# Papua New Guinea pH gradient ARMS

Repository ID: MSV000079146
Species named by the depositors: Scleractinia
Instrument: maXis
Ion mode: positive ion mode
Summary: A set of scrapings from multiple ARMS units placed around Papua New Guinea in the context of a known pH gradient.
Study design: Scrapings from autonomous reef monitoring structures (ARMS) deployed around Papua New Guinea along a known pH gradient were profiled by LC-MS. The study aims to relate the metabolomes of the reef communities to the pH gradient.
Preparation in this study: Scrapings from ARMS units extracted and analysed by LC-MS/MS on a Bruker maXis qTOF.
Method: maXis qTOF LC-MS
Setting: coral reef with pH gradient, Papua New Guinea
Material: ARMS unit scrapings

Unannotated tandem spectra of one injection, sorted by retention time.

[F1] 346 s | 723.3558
{"productMz": [149.102,333.203,517.340,540.554,573.220,574.240,589.202,675.186,695.337,723.354],
 "h": [98,106,109,109,138,102,124,111,109,999]}

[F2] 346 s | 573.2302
{"productMz": [137.026,169.063,211.211,237.114,291.181,343.024,347.214,355.184,423.233,573.231],
 "h": [52,48,45,45,42,44,52,42,45,999]}

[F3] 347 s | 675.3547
{"productMz": [289.177,346.159,346.662,494.171,513.304,514.305,517.857,567.792,573.244,675.357],
 "h": [54,79,60,74,112,86,66,56,67,999]}

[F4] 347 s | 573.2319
{"productMz": [139.077,225.080,246.976,270.987,293.051,306.089,345.222,413.170,533.271,573.230],
 "h": [49,50,50,126,48,56,50,48,48,999]}

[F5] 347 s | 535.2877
{"productMz": [104.107,115.045,158.996,173.077,255.044,259.081,353.300,417.110,533.259,535.288],
 "h": [47,60,47,44,45,48,44,41,76,999]}

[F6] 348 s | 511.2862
{"productMz": [93.075,105.070,109.098,173.129,178.141,312.364,393.213,452.231,509.272,511.285],
 "h": [115,110,122,122,142,145,106,133,297,999]}

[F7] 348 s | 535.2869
{"productMz": [104.107,173.014,184.067,203.051,277.088,290.173,318.162,349.205,532.740,535.285],
 "h": [217,199,273,161,186,173,161,153,163,999]}

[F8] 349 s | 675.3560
{"productMz": [107.968,134.104,135.110,203.141,363.222,364.923,469.141,532.685,615.380,675.351],
 "h": [115,105,117,111,123,123,127,135,109,999]}

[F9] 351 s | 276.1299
{"productMz": [105.070,107.085,112.990,131.001,147.029,149.012,156.037,191.020,195.104,217.041],
 "h": [393,245,221,999,331,391,578,209,220,190]}

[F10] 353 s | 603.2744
{"productMz": [232.992,299.082,323.046,375.251,376.253,377.202,437.027,535.284,536.290,603.267],
 "h": [168,173,163,999,343,160,194,427,205,191]}

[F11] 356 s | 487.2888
{"productMz": [107.081,119.084,133.099,137.003,147.112,163.169,173.077,217.195,361.272,487.287],
 "h": [161,166,124,109,118,121,113,225,128,999]}

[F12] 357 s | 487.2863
{"productMz": [104.105,121.098,127.108,217.193,241.128,249.154,292.156,388.142,418.916,487.290],
 "h": [191,198,218,494,191,222,290,232,198,999]}

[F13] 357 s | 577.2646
{"productMz": [146.968,230.994,249.002,333.247,351.249,352.255,371.101,447.204,511.290,577.273],
 "h": [160,157,210,309,999,461,171,168,240,243]}

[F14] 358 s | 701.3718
{"productMz": [133.105,163.057,163.128,187.169,259.241,287.231,379.279,409.286,507.247,701.367],
 "h": [206,200,194,219,258,270,325,219,231,999]}

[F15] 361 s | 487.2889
{"productMz": [104.105,108.015,149.094,164.048,165.029,182.057,203.180,261.142,361.274,487.289],
 "h": [13,12,12,15,17,138,22,13,27,999]}

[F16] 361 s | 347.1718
{"productMz": [127.032,156.036,170.998,182.037,213.107,228.058,230.043,266.144,311.073,313.211],
 "h": [296,999,353,262,262,938,323,452,315,346]}

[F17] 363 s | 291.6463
{"productMz": [104.106,112.990,139.029,162.945,180.957,181.026,184.073,198.966,210.967,240.096],
 "h": [588,597,303,390,403,270,999,291,222,235]}

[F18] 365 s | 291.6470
{"productMz": [97.060,112.992,141.035,149.134,160.033,184.071,189.035,228.983,249.009,283.139],
 "h": [167,275,162,178,165,999,167,340,170,170]}

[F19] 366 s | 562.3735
{"productMz": [104.108,178.104,179.110,339.249,402.256,424.216,425.223,474.230,507.245,562.368],
 "h": [623,179,185,577,179,216,277,191,589,999]}

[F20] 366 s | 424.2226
{"productMz": [109.102,128.070,181.084,192.044,223.119,285.116,388.241,389.244,390.246,424.220],
 "h": [58,57,56,73,62,57,223,67,89,999]}

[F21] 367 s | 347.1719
{"productMz": [130.999,147.028,156.035,219.047,228.054,266.142,275.151,293.052,311.063,347.170],
 "h": [430,382,999,332,239,366,382,599,727,585]}

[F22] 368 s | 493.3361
{"productMz": [109.103,184.075,236.153,237.229,239.238,313.274,314.281,391.285,407.276,408.280],
 "h": [202,382,249,180,253,623,191,233,999,347]}

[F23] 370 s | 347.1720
{"productMz": [133.080,147.041,177.027,219.054,233.088,289.153,290.154,290.810,307.159,347.172],
 "h": [66,73,124,69,349,999,119,80,154,87]}

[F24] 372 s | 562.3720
{"productMz": [104.106,132.106,147.115,289.149,293.068,337.218,377.301,388.239,505.270,562.373],
 "h": [509,128,140,170,144,124,142,128,124,999]}

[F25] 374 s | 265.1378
{"productMz": [98.983,131.000,135.002,147.029,149.011,156.040,179.077,183.005,203.027,233.032],
 "h": [999,321,269,202,213,159,185,177,146,149]}

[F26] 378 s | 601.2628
{"productMz": [209.096,221.159,262.919,270.136,288.994,305.181,313.275,391.246,599.238,601.263],
 "h": [43,35,64,36,42,35,35,35,50,999]}

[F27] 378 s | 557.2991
{"productMz": [104.106,109.100,123.116,139.148,184.074,195.001,239.237,240.241,257.250,313.270],
 "h": [801,198,225,216,999,203,549,205,448,981]}

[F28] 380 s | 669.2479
{"productMz": [155.147,345.027,405.214,472.078,525.279,568.167,601.260,602.265,603.258,604.247],
 "h": [91,96,76,78,66,62,999,265,164,70]}

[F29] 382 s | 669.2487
{"productMz": [173.077,258.911,262.926,277.174,334.945,458.077,601.262,602.268,603.261,621.209],
 "h": [124,194,229,159,150,138,999,353,253,133]}

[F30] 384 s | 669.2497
{"productMz": [226.962,283.908,313.286,345.023,449.235,518.527,601.166,601.266,602.268,603.266],
 "h": [192,167,159,194,175,167,154,999,429,178]}

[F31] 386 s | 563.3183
{"productMz": [104.106,226.959,281.028,301.178,340.909,508.236,524.316,553.045,561.379,563.314],
 "h": [119,113,101,119,113,123,111,111,111,999]}

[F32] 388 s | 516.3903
{"productMz": [104.107,105.106,107.962,132.099,269.119,295.876,333.210,433.302,514.318,516.389],
 "h": [594,85,81,196,92,80,76,89,77,999]}

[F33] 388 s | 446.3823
{"productMz": [118.970,134.974,144.106,158.963,173.076,185.041,224.925,238.944,250.145,446.384],
 "h": [142,116,108,108,229,122,106,122,138,999]}

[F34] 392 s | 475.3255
{"productMz": [97.028,236.150,237.153,238.161,239.233,313.279,314.280,412.382,456.366,457.366],
 "h": [161,999,431,107,85,127,83,174,414,130]}

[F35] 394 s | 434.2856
{"productMz": [125.061,132.068,145.069,165.048,278.209,279.210,360.252,402.261,403.265,434.286],
 "h": [147,128,121,128,282,193,611,397,175,999]}

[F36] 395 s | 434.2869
{"productMz": [132.038,164.070,165.053,360.248,361.263,388.237,402.261,403.279,404.277,434.289],
 "h": [294,199,170,544,253,176,541,233,196,999]}

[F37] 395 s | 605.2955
{"productMz": [107.968,184.073,230.991,231.014,262.924,379.283,380.301,513.262,553.819,587.283],
 "h": [165,174,227,174,240,999,184,165,249,174]}

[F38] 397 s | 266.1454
{"productMz": [98.975,119.017,131.000,141.031,147.031,149.011,150.019,156.035,191.020,233.035],
 "h": [214,368,999,205,492,607,205,432,253,317]}

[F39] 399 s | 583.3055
{"productMz": [107.964,135.023,226.949,249.148,259.083,395.284,444.146,515.319,516.327,537.312],
 "h": [118,142,169,153,122,120,130,999,349,208]}

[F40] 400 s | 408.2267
{"productMz": [247.170,253.113,266.888,297.144,327.193,332.155,335.154,341.358,373.255,408.229],
 "h": [103,201,105,103,112,119,128,110,147,999]}

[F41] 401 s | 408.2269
{"productMz": [119.089,157.992,162.935,192.948,217.032,246.892,317.095,360.123,394.375,408.229],
 "h": [92,111,111,149,105,96,105,94,98,999]}

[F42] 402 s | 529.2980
{"productMz": [183.100,195.005,236.977,295.182,339.289,353.271,386.200,487.250,526.422,529.298],
 "h": [107,210,109,114,140,123,105,126,121,999]}

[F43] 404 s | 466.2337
{"productMz": [260.199,370.234,371.232,378.216,379.220,380.214,381.213,430.255,431.261,466.232],
 "h": [19,79,36,96,25,38,13,94,13,999]}

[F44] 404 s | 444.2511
{"productMz": [109.100,110.058,128.024,129.008,130.022,131.006,146.036,188.048,189.164,370.212],
 "h": [616,825,841,470,455,532,547,816,652,999]}

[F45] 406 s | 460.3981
{"productMz": [158.104,160.034,162.107,191.149,199.917,258.901,268.878,321.101,326.268,460.398],
 "h": [109,135,121,119,107,110,112,116,105,999]}

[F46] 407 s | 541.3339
{"productMz": [184.075,200.957,263.133,264.154,341.221,391.312,396.063,405.786,451.299,541.335],
 "h": [18,31,16,15,19,16,16,16,16,999]}

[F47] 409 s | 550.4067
{"productMz": [142.933,222.977,236.146,270.323,281.162,326.207,388.236,443.261,532.406,550.408],
 "h": [375,353,872,315,304,298,320,287,287,999]}

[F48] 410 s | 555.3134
{"productMz": [183.976,226.952,287.154,379.291,380.286,421.278,422.280,552.349,553.374,555.312],
 "h": [63,116,64,160,61,88,59,133,91,999]}

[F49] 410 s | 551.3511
{"productMz": [183.046,184.071,189.165,199.977,236.162,277.129,281.132,339.889,379.279,551.357],
 "h": [207,173,262,188,231,204,185,179,256,999]}

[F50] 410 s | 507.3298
{"productMz": [155.066,171.059,307.047,313.265,344.690,382.361,423.302,431.193,448.202,507.331],
 "h": [92,94,86,87,89,89,109,86,87,999]}

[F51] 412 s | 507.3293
{"productMz": [120.964,135.006,195.007,235.139,313.261,336.802,388.256,407.311,423.328,507.333],
 "h": [104,121,96,101,98,93,98,98,93,999]}

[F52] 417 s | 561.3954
{"productMz": [191.135,226.964,233.111,261.109,261.869,320.196,500.135,501.359,559.509,561.399],
 "h": [209,196,171,156,165,137,140,152,168,999]}

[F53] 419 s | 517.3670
{"productMz": [104.107,149.128,160.072,236.151,497.412,514.410,515.307,515.351,515.406,517.370],
 "h": [85,86,101,245,106,230,108,91,152,999]}

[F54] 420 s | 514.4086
{"productMz": [113.056,236.148,237.151,402.896,451.231,452.231,496.387,511.276,512.257,514.409],
 "h": [112,759,141,108,128,346,402,153,519,999]}

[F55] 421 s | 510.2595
{"productMz": [104.107,148.048,194.934,336.208,368.230,450.233,451.237,452.235,453.222,510.254],
 "h": [144,142,151,159,161,525,181,411,142,999]}

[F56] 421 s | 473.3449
{"productMz": [158.968,200.064,224.915,272.933,331.182,355.056,428.938,449.154,471.321,473.345],
 "h": [85,107,99,88,87,91,117,107,90,999]}

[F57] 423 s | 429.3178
{"productMz": [145.106,158.963,181.077,226.945,227.954,235.215,261.064,279.249,317.179,429.315],
 "h": [76,82,72,84,66,74,72,74,72,999]}

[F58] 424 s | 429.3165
{"productMz": [135.119,177.127,185.127,249.157,293.136,311.290,313.296,386.233,426.300,429.316],
 "h": [160,181,184,188,151,326,166,169,148,999]}

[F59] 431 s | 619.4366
{"productMz": [93.071,121.105,159.114,226.951,242.955,322.178,337.245,348.243,351.261,619.436],
 "h": [210,187,172,175,172,264,225,172,178,999]}

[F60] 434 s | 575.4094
{"productMz": [151.146,226.900,226.966,243.941,270.982,385.216,445.872,460.698,538.874,575.413],
 "h": [200,189,189,171,177,177,183,183,183,999]}
